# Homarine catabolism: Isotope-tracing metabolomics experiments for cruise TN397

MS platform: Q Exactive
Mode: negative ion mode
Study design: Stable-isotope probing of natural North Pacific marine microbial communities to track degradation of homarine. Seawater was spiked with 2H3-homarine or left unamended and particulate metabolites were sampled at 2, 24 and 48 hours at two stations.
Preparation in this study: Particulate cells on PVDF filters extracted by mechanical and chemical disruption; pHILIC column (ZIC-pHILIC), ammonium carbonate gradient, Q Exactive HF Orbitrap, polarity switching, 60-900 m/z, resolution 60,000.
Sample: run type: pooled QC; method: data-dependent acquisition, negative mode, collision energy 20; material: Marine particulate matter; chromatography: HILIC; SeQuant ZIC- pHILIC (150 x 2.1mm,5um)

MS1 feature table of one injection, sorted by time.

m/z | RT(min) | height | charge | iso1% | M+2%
174.0780 | 2.26 | 1.2e5 | - | - | -
202.0732 | 2.26 | 1.2e5 | - | - | -
148.0620 | 2.26 | 1.2e5 | - | - | -
160.0622 | 2.26 | 1.2e5 | - | - | -
164.0822 | 2.26 | 1.2e5 | - | - | -
201.0768 | 2.26 | 1.2e5 | - | - | -
133.0399 | 2.26 | 1.1e5 | - | - | -
182.0123 | 2.26 | 5.8e5 | - | - | -
99.0440 | 2.26 | 1.3e5 | - | - | -
357.0620 | 2.27 | 4.3e5 | 1 | 21 | -
172.0613 | 2.27 | 2.5e5 | - | - | -
127.0027 | 2.27 | 1.6e5 | - | - | -
101.0233 | 2.27 | 1.2e5 | - | - | -
129.0547 | 2.28 | 5.1e5 | 1 | 8 | -
99.0076 | 2.28 | 3.0e5 | - | - | -
187.1084 | 2.28 | 2.7e5 | - | - | -
117.0547 | 2.28 | 2.6e5 | - | - | -
121.0754 | 2.28 | 1.9e5 | - | - | -
143.0340 | 2.28 | 1.6e5 | - | - | -
119.0162 | 2.28 | 1.5e5 | - | - | -
207.1023 | 2.28 | 2.3e5 | 2 | 24 | -
186.1130 | 2.28 | 1.6e5 | - | - | -
215.0998 | 2.28 | 1.1e5 | 2 | 40 | -
217.1192 | 2.29 | 1.8e5 | - | - | -
289.0932 | 2.29 | 2.9e5 | 1 | 14 | -
258.1460 | 2.29 | 1.4e5 | - | - | -
93.0447 | 2.30 | 1.7e5 | - | - | -
96.9414 | 2.30 | 1.3e5 | - | - | -
61.0174 | 2.30 | 5.9e5 | - | - | -
137.0347 | 2.30 | 2.8e5 | - | - | -
61.1153 | 2.30 | 2.2e5 | - | - | -
97.0101 | 2.30 | 1.8e5 | - | - | -
61.0011 | 2.31 | 2.6e5 | - | - | -
114.0676 | 2.31 | 1.2e5 | - | - | -
97.9583 | 2.31 | 5.3e5 | - | - | -
196.9229 | 2.31 | 2.1e5 | - | - | -
136.9391 | 2.32 | 1.4e5 | - | - | -
61.0009 | 2.34 | 2.7e5 | - | - | -
96.9085 | 2.35 | 4.1e5 | - | - | -
97.0088 | 2.35 | 3.1e5 | - | - | -
88.9869 | 2.35 | 1.5e5 | - | - | -
96.9098 | 2.36 | 2.0e5 | - | - | -
122.0237 | 2.36 | 5.7e5 | - | - | -
169.0976 | 2.36 | 1.6e5 | - | - | -
97.0101 | 2.36 | 1.7e5 | - | - | -
84.0079 | 2.37 | 1.4e5 | - | - | -
74.9926 | 2.37 | 1.2e5 | - | - | -
118.9410 | 2.37 | 6.8e5 | - | - | -
96.9085 | 2.43 | 2.3e5 | - | - | -
61.0166 | 2.44 | 6.6e5 | - | - | -
97.0085 | 2.44 | 1.9e5 | - | - | -
118.9410 | 2.46 | 4.5e5 | - | - | -
121.0509 | 2.50 | 6.0e5 | - | - | -
66.0085 | 2.50 | 4.2e5 | - | - | -
111.0189 | 2.50 | 1.6e5 | - | - | -
84.0192 | 2.50 | 1.6e5 | - | - | -
94.0287 | 2.50 | 1.5e5 | - | - | -
112.0506 | 2.50 | 1.3e5 | - | - | -
96.9086 | 2.50 | 2.3e5 | - | - | -
96.9095 | 2.51 | 1.8e5 | - | - | -
97.0095 | 2.51 | 1.8e5 | - | - | -
81.0446 | 2.56 | 5.1e5 | - | - | -
82.0287 | 2.56 | 4.1e5 | - | - | -
116.0244 | 2.56 | 1.9e5 | - | - | -
96.9084 | 2.56 | 1.6e5 | - | - | -
61.0167 | 2.58 | 6.8e5 | - | - | -
97.0087 | 2.58 | 1.4e5 | - | - | -
112.0506 | 2.60 | 1.3e5 | - | - | -
132.0558 | 2.60 | 7.0e5 | - | - | -
61.0170 | 2.60 | 4.4e5 | - | - | -
86.0236 | 2.60 | 2.8e5 | - | - | -
97.0396 | 2.60 | 2.4e5 | - | - | -
114.9352 | 2.60 | 1.5e5 | - | - | -
80.9640 | 2.60 | 4.2e5 | - | - | -
122.0349 | 2.63 | 3.1e5 | - | - | -
66.0085 | 2.63 | 3.0e5 | - | - | -
76.9868 | 2.63 | 2.1e5 | - | - | -
65.9974 | 2.63 | 1.9e5 | - | - | -
135.0667 | 2.63 | 1.5e5 | - | - | -
84.0192 | 2.63 | 1.1e5 | - | - | -
61.1152 | 2.63 | 1.9e5 | - | - | -
144.0559 | 2.65 | 1.2e5 | - | - | -
102.0549 | 2.65 | 2.2e5 | - | - | -
114.9351 | 2.65 | 1.3e5 | - | - | -
61.0011 | 2.67 | 1.9e5 | - | - | -
100.9845 | 2.67 | 1.2e5 | - | - | -
61.1153 | 2.68 | 2.2e5 | - | - | -
61.0167 | 2.71 | 5.5e5 | - | - | -
61.0173 | 2.76 | 4.0e5 | - | - | -
122.0349 | 2.79 | 2.0e5 | - | - | -
137.9396 | 2.81 | 3.6e5 | - | - | -
100.9845 | 2.81 | 1.2e5 | - | - | -
61.1153 | 2.82 | 1.9e5 | - | - | -
82.0287 | 2.83 | 4.0e5 | - | - | -
136.0507 | 2.83 | 3.6e5 | - | - | -
122.0349 | 2.83 | 2.7e5 | - | - | -
186.0779 | 2.83 | 1.9e5 | - | - | -
116.0244 | 2.83 | 1.6e5 | - | - | -
112.0505 | 2.86 | 1.1e5 | - | - | -
61.0166 | 2.86 | 3.9e5 | - | - | -
118.9410 | 2.88 | 3.6e5 | - | - | -
61.0172 | 2.88 | 4.0e5 | - | - | -
61.0174 | 2.93 | 2.9e5 | - | - | -
81.0446 | 2.95 | 5.4e5 | - | - | -
136.0507 | 2.95 | 3.8e5 | - | - | -
130.0401 | 2.95 | 3.8e5 | - | - | -
93.0083 | 2.95 | 2.4e5 | - | - | -
76.9868 | 2.95 | 2.2e5 | - | - | -
89.0133 | 2.95 | 1.7e5 | - | - | -
123.0666 | 2.95 | 1.2e5 | - | - | -
162.0777 | 2.95 | 1.1e5 | - | - | -
61.0167 | 2.97 | 4.3e5 | - | - | -
96.9084 | 2.97 | 1.1e5 | - | - | -
61.0173 | 2.97 | 3.6e5 | - | - | -
61.0012 | 2.99 | 1.3e5 | - | - | -
61.1153 | 3.01 | 1.8e5 | - | - | -
87.0440 | 3.02 | 4.3e5 | - | - | -
61.0173 | 3.03 | 4.0e5 | - | - | -
91.0209 | 3.03 | 2.4e5 | - | - | -
122.0349 | 3.03 | 2.6e5 | - | - | -
172.0621 | 3.03 | 1.5e5 | - | - | -
135.0667 | 3.03 | 1.4e5 | - | - | -
61.0165 | 3.04 | 6.3e5 | - | - | -
80.9640 | 3.05 | 3.7e5 | - | - | -
137.9396 | 3.05 | 3.5e5 | - | - | -
120.0557 | 3.06 | 6.7e5 | - | - | -
121.0509 | 3.06 | 4.9e5 | - | - | -
66.0085 | 3.06 | 3.4e5 | - | - | -
122.0349 | 3.06 | 3.4e5 | 1 | 5 | -
95.0240 | 3.06 | 3.1e5 | - | - | -
138.0664 | 3.06 | 2.2e5 | - | - | -
112.0506 | 3.06 | 1.2e5 | - | - | -
61.0166 | 3.07 | 3.7e5 | - | - | -
124.0506 | 3.07 | 3.4e5 | - | - | -
111.0553 | 3.07 | 3.1e5 | - | - | -
84.0191 | 3.07 | 1.2e5 | - | - | -
123.0666 | 3.07 | 1.2e5 | - | - | -
120.0556 | 3.08 | 5.7e5 | - | - | -
121.0509 | 3.08 | 3.7e5 | - | - | -
137.0347 | 3.08 | 1.1e5 | - | - | -
80.9640 | 3.09 | 3.2e5 | - | - | -
125.0346 | 3.10 | 3.8e5 | - | - | -
61.0015 | 3.11 | 1.9e5 | - | - | -
61.1152 | 3.13 | 2.0e5 | - | - | -
122.0349 | 3.13 | 2.5e5 | - | - | -
61.0165 | 3.14 | 1.9e5 | - | - | -
82.0286 | 3.17 | 4.1e5 | 1 | 6 | -
81.0446 | 3.18 | 5.8e5 | - | - | -
107.0433 | 3.18 | 5.2e5 | - | - | -
121.0509 | 3.18 | 3.9e5 | 1 | 6 | -
61.0173 | 3.18 | 3.6e5 | - | - | -
122.0349 | 3.18 | 2.6e5 | - | - | -
61.0167 | 3.19 | 5.7e5 | - | - | -
110.9746 | 3.20 | 2.3e5 | - | - | -
61.0166 | 3.24 | 5.8e5 | - | - | -
61.0173 | 3.24 | 4.7e5 | - | - | -
96.9085 | 3.25 | 1.2e5 | - | - | -
81.0446 | 3.26 | 4.2e5 | - | - | -
61.0011 | 3.27 | 1.6e5 | - | - | -
87.0440 | 3.28 | 3.3e5 | 1 | 5 | -
122.0237 | 3.29 | 3.5e5 | - | - | -
61.0172 | 3.29 | 3.3e5 | - | - | -
122.0349 | 3.30 | 2.1e5 | - | - | -
82.9530 | 3.33 | 3.9e5 | - | - | -
84.9500 | 3.33 | 1.7e5 | - | - | -
120.0556 | 3.34 | 6.4e5 | - | - | -
107.0433 | 3.34 | 6.1e5 | - | - | -
105.0447 | 3.34 | 5.0e5 | - | - | -
121.0509 | 3.34 | 4.0e5 | - | - | -
61.0166 | 3.34 | 3.7e5 | - | - | -
122.0349 | 3.34 | 2.5e5 | - | - | -
61.0012 | 3.34 | 1.8e5 | - | - | -
175.0619 | 3.34 | 1.7e5 | - | - | -
162.0665 | 3.34 | 1.5e5 | - | - | -
173.0825 | 3.34 | 1.3e5 | - | - | -
81.0446 | 3.34 | 5.9e5 | - | - | -
61.0167 | 3.39 | 6.5e5 | - | - | -
137.9396 | 3.40 | 3.5e5 | 1 | 6 | -
122.0349 | 3.41 | 2.0e5 | - | - | -
81.0446 | 3.41 | 4.5e5 | - | - | -
81.0446 | 3.44 | 6.5e5 | - | - | -
122.0349 | 3.44 | 2.5e5 | - | - | -
61.0174 | 3.44 | 1.6e5 | - | - | -
90.0086 | 3.47 | 3.0e5 | - | - | -
122.0349 | 3.47 | 2.5e5 | - | - | -
103.0389 | 3.48 | 2.7e5 | - | - | -
76.9868 | 3.49 | 2.7e5 | - | - | -
136.0507 | 3.49 | 3.1e5 | - | - | -
122.0349 | 3.49 | 2.6e5 | - | - | -
61.0006 | 3.49 | 2.5e5 | - | - | -
136.0506 | 3.51 | 3.4e5 | - | - | -
82.0286 | 3.52 | 4.2e5 | 1 | 5 | -
122.0349 | 3.52 | 2.9e5 | - | - | -
177.0776 | 3.52 | 1.7e5 | - | - | -
61.0166 | 3.54 | 5.8e5 | - | - | -
61.0173 | 3.55 | 4.3e5 | - | - | -
87.0076 | 3.56 | 2.1e5 | - | - | -
122.0349 | 3.57 | 2.3e5 | - | - | -
61.0167 | 3.59 | 4.7e5 | - | - | -
115.0390 | 3.60 | 3.4e5 | - | - | -
130.0401 | 3.61 | 4.2e5 | - | - | -
122.0349 | 3.61 | 2.2e5 | - | - | -
122.0349 | 3.65 | 1.7e5 | - | - | -
61.0010 | 3.66 | 2.2e5 | - | - | -
137.9396 | 3.66 | 3.4e5 | - | - | -
122.0349 | 3.68 | 1.6e5 | - | - | -
96.9762 | 3.69 | 2.2e5 | - | - | -
81.0446 | 3.70 | 5.0e5 | - | - | -
122.0349 | 3.70 | 1.7e5 | - | - | -
81.0446 | 3.72 | 5.0e5 | - | - | -
122.0349 | 3.73 | 2.5e5 | - | - | -
96.9086 | 3.73 | 1.2e5 | - | - | -
101.0596 | 3.74 | 1.7e5 | - | - | -
81.0446 | 3.74 | 5.2e5 | - | - | -
76.9868 | 3.74 | 2.7e5 | - | - | -
95.0239 | 3.74 | 2.7e5 | - | - | -
61.0014 | 3.76 | 1.3e5 | - | - | -
82.0286 | 3.78 | 4.0e5 | - | - | -
120.0557 | 3.78 | 6.7e5 | - | - | -
121.0509 | 3.78 | 5.3e5 | 1 | 8 | -
131.0354 | 3.78 | 4.9e5 | 1 | 6 | -
111.0553 | 3.78 | 3.8e5 | - | - | -
122.0349 | 3.78 | 3.4e5 | - | - | -
134.0350 | 3.78 | 3.3e5 | - | - | -
95.0240 | 3.78 | 3.1e5 | - | - | -
134.0714 | 3.78 | 2.1e5 | - | - | -
112.0506 | 3.78 | 1.4e5 | - | - | -
96.9762 | 3.80 | 2.4e5 | - | - | -
61.0166 | 3.81 | 6.3e5 | - | - | -
121.0285 | 3.81 | 1.5e5 | - | - | -
122.0349 | 3.83 | 2.4e5 | - | - | -
61.0173 | 3.84 | 5.2e5 | - | - | -
61.0013 | 3.84 | 1.6e5 | - | - | -
207.0659 | 3.85 | 3.6e5 | 1 | 14 | -
96.9762 | 3.85 | 2.5e5 | - | - | -
81.0446 | 3.86 | 5.3e5 | - | - | -
61.0166 | 3.86 | 3.4e5 | - | - | -
121.0285 | 3.86 | 1.5e5 | - | - | -
134.0462 | 3.86 | 1.3e5 | - | - | -
211.0972 | 3.86 | 1.1e5 | - | - | -
107.0433 | 3.89 | 5.6e5 | - | - | -
122.0349 | 3.89 | 2.6e5 | - | - | -
144.0558 | 3.89 | 1.5e5 | - | - | -
81.0446 | 3.90 | 6.1e5 | - | - | -
124.0506 | 3.90 | 3.5e5 | - | - | -
122.0349 | 3.90 | 3.0e5 | - | - | -
96.9762 | 3.91 | 2.4e5 | - | - | -
122.0349 | 3.93 | 2.3e5 | - | - | -
61.9613 | 3.94 | 1.2e5 | - | - | -
62.0126 | 3.94 | 1.2e5 | - | - | -
87.0440 | 3.97 | 3.5e5 | - | - | -
61.0165 | 3.97 | 6.0e5 | - | - | -
120.0556 | 3.98 | 4.1e5 | - | - | -
61.9614 | 3.98 | 1.9e5 | - | - | -
62.0125 | 3.99 | 1.6e5 | - | - | -
96.9763 | 3.99 | 2.6e5 | - | - | -
122.0349 | 4.00 | 2.6e5 | - | - | -
61.0011 | 4.02 | 2.7e5 | - | - | -
61.1153 | 4.03 | 2.0e5 | - | - | -
61.0165 | 4.05 | 4.7e5 | - | - | -
61.0005 | 4.06 | 3.7e5 | - | - | -
62.0132 | 4.06 | 1.4e5 | - | - | -
111.0189 | 4.07 | 2.4e5 | - | - | -
107.0433 | 4.08 | 6.8e5 | - | - | -
145.0511 | 4.08 | 6.5e5 | - | - | -
130.0401 | 4.08 | 4.9e5 | - | - | -
147.0668 | 4.08 | 3.4e5 | - | - | -
122.0349 | 4.08 | 3.2e5 | - | - | -
146.0715 | 4.08 | 2.0e5 | - | - | -
172.0622 | 4.08 | 1.9e5 | - | - | -
107.0369 | 4.08 | 1.3e5 | - | - | -
76.9868 | 4.09 | 2.4e5 | - | - | -
62.0125 | 4.09 | 3.4e5 | - | - | -
61.0359 | 4.10 | 1.1e5 | - | - | -
61.9613 | 4.10 | 4.6e5 | - | - | -
61.9781 | 4.10 | 1.3e5 | - | - | -
61.0173 | 4.11 | 5.3e5 | - | - | -
80.9640 | 4.12 | 3.5e5 | - | - | -
62.9842 | 4.12 | 2.6e5 | - | - | -
61.0173 | 4.14 | 4.9e5 | - | - | -
61.0006 | 4.14 | 3.5e5 | - | - | -
122.0349 | 4.14 | 2.1e5 | - | - | -
122.0349 | 4.16 | 2.9e5 | - | - | -
129.0184 | 4.16 | 1.2e5 | - | - | -
90.0086 | 4.18 | 2.9e5 | - | - | -
157.0512 | 4.18 | 2.9e5 | - | - | -
89.0133 | 4.18 | 1.8e5 | - | - | -
73.0283 | 4.18 | 3.3e5 | - | - | -
61.1153 | 4.20 | 2.3e5 | - | - | -
84.0079 | 4.22 | 1.5e5 | - | - | -
62.0132 | 4.22 | 1.1e5 | - | - | -
87.0440 | 4.22 | 3.5e5 | - | - | -
76.9868 | 4.23 | 2.3e5 | - | - | -
61.9614 | 4.23 | 1.7e5 | - | - | -
143.1069 | 4.24 | 1.3e5 | - | - | -
96.9763 | 4.25 | 2.7e5 | - | - | -
122.0349 | 4.25 | 2.6e5 | - | - | -
111.0553 | 4.25 | 3.4e5 | - | - | -
98.9548 | 4.26 | 6.4e5 | - | - | -
107.0433 | 4.29 | 5.5e5 | - | - | -
102.0549 | 4.31 | 1.9e5 | - | - | -
61.0007 | 4.33 | 3.1e5 | - | - | -
136.0507 | 4.33 | 6.8e5 | 1 | 6 | -
163.0618 | 4.33 | 6.8e5 | 1 | 6 | -
123.0553 | 4.33 | 6.4e5 | 1 | 8 | 7
122.0349 | 4.33 | 6.4e5 | - | - | -
148.0508 | 4.33 | 6.2e5 | 1 | 6 | -
147.0668 | 4.33 | 6.2e5 | - | - | -
111.0553 | 4.33 | 5.9e5 | - | - | -
95.0240 | 4.33 | 5.6e5 | - | - | -
108.0556 | 4.33 | 4.9e5 | - | - | -
66.0085 | 4.33 | 4.9e5 | - | - | -
130.0401 | 4.33 | 4.9e5 | - | - | -
135.0666 | 4.33 | 4.9e5 | - | - | -
150.0664 | 4.33 | 4.3e5 | 1 | 7 | -
157.0512 | 4.33 | 4.3e5 | - | - | -
171.0669 | 4.33 | 4.1e5 | - | - | -
97.0396 | 4.33 | 4.1e5 | - | - | -
138.0663 | 4.33 | 3.9e5 | - | - | -
159.0668 | 4.33 | 3.7e5 | - | - | -
175.0619 | 4.33 | 3.5e5 | - | - | -
90.0086 | 4.33 | 3.5e5 | - | - | -
134.0714 | 4.33 | 3.2e5 | - | - | -
186.0779 | 4.33 | 3.1e5 | - | - | -
162.0666 | 4.33 | 3.1e5 | - | - | -
112.0398 | 4.33 | 3.0e5 | - | - | -
177.0776 | 4.33 | 2.9e5 | - | - | -
172.0622 | 4.33 | 2.7e5 | - | - | -
108.0192 | 4.33 | 2.7e5 | - | - | -
149.0460 | 4.33 | 2.5e5 | - | - | -
112.0506 | 4.33 | 2.5e5 | - | - | -
121.0397 | 4.33 | 2.5e5 | - | - | -
67.0289 | 4.33 | 2.5e5 | - | - | -
144.0558 | 4.33 | 2.4e5 | - | - | -
146.0715 | 4.33 | 2.4e5 | - | - | -
173.0826 | 4.33 | 2.3e5 | - | - | -
104.0243 | 4.33 | 2.0e5 | - | - | -
160.0620 | 4.33 | 2.0e5 | - | - | -
161.0461 | 4.33 | 2.0e5 | - | - | -
202.0730 | 4.33 | 1.9e5 | - | - | -
84.0192 | 4.33 | 1.9e5 | - | - | -
200.0938 | 4.33 | 1.9e5 | - | - | -
148.0620 | 4.33 | 1.9e5 | - | - | -
225.0892 | 4.33 | 1.9e5 | - | - | -
189.0777 | 4.33 | 1.8e5 | - | - | -
161.0825 | 4.33 | 1.7e5 | - | - | -
111.0189 | 4.33 | 1.7e5 | - | - | -
184.0623 | 4.33 | 1.7e5 | - | - | -
119.0478 | 4.33 | 1.7e5 | - | - | -
190.0729 | 4.33 | 1.7e5 | - | - | -
125.0346 | 4.33 | 1.6e5 | - | - | -
123.0666 | 4.33 | 1.6e5 | - | - | -
113.0345 | 4.33 | 1.5e5 | - | - | -
173.0461 | 4.33 | 1.5e5 | - | - | -
162.0778 | 4.33 | 1.5e5 | - | - | -
179.0568 | 4.33 | 1.5e5 | - | - | -
198.0781 | 4.33 | 1.5e5 | - | - | -
160.0509 | 4.33 | 1.5e5 | - | - | -
149.0824 | 4.33 | 1.5e5 | - | - | -
174.0779 | 4.33 | 1.4e5 | - | - | -
94.0399 | 4.33 | 1.4e5 | - | - | -
139.0504 | 4.33 | 1.4e5 | - | - | -
146.0351 | 4.33 | 1.4e5 | - | - | -
127.0503 | 4.33 | 1.4e5 | - | - | -
158.0464 | 4.33 | 1.3e5 | - | - | -
151.0617 | 4.33 | 1.3e5 | - | - | -
216.0891 | 4.33 | 1.3e5 | - | - | -
126.0663 | 4.33 | 1.3e5 | - | - | -
98.0348 | 4.33 | 1.3e5 | - | - | -
191.0932 | 4.33 | 1.3e5 | - | - | -
178.0616 | 4.33 | 1.2e5 | - | - | -
119.0240 | 4.33 | 1.2e5 | - | - | -
119.0604 | 4.33 | 1.2e5 | - | - | -
137.0459 | 4.33 | 1.2e5 | - | - | -
187.0620 | 4.33 | 1.2e5 | - | - | -
165.0774 | 4.33 | 1.2e5 | - | - | -
137.0347 | 4.33 | 1.2e5 | - | - | -
115.0502 | 4.33 | 1.1e5 | - | - | -
213.0891 | 4.33 | 1.1e5 | - | - | -
80.0242 | 4.33 | 1.1e5 | - | - | -
110.0712 | 4.33 | 1.1e5 | - | - | -
117.0197 | 4.33 | 1.1e5 | - | - | -
164.0459 | 4.33 | 1.1e5 | - | - | -
188.0934 | 4.33 | 1.1e5 | - | - | -
96.9085 | 4.34 | 1.4e5 | - | - | -
248.7673 | 4.34 | 1.3e5 | - | - | -
81.0446 | 4.35 | 4.2e5 | - | - | -
61.0013 | 4.36 | 1.6e5 | - | - | -
81.0446 | 4.38 | 5.6e5 | - | - | -
61.0170 | 4.40 | 3.7e5 | - | - | -
81.0446 | 4.41 | 5.9e5 | - | - | -
122.0348 | 4.42 | 1.6e5 | - | - | -
61.0165 | 4.43 | 6.6e5 | 1 | 3 | -
87.0440 | 4.43 | 3.4e5 | - | - | -
80.9640 | 4.43 | 3.3e5 | - | - | -
96.9762 | 4.43 | 3.0e5 | - | - | -
61.0004 | 4.43 | 2.5e5 | - | - | -
101.0597 | 4.44 | 1.6e5 | - | - | -
81.0446 | 4.46 | 5.7e5 | 1 | 5 | -
122.0349 | 4.46 | 3.0e5 | - | - | -
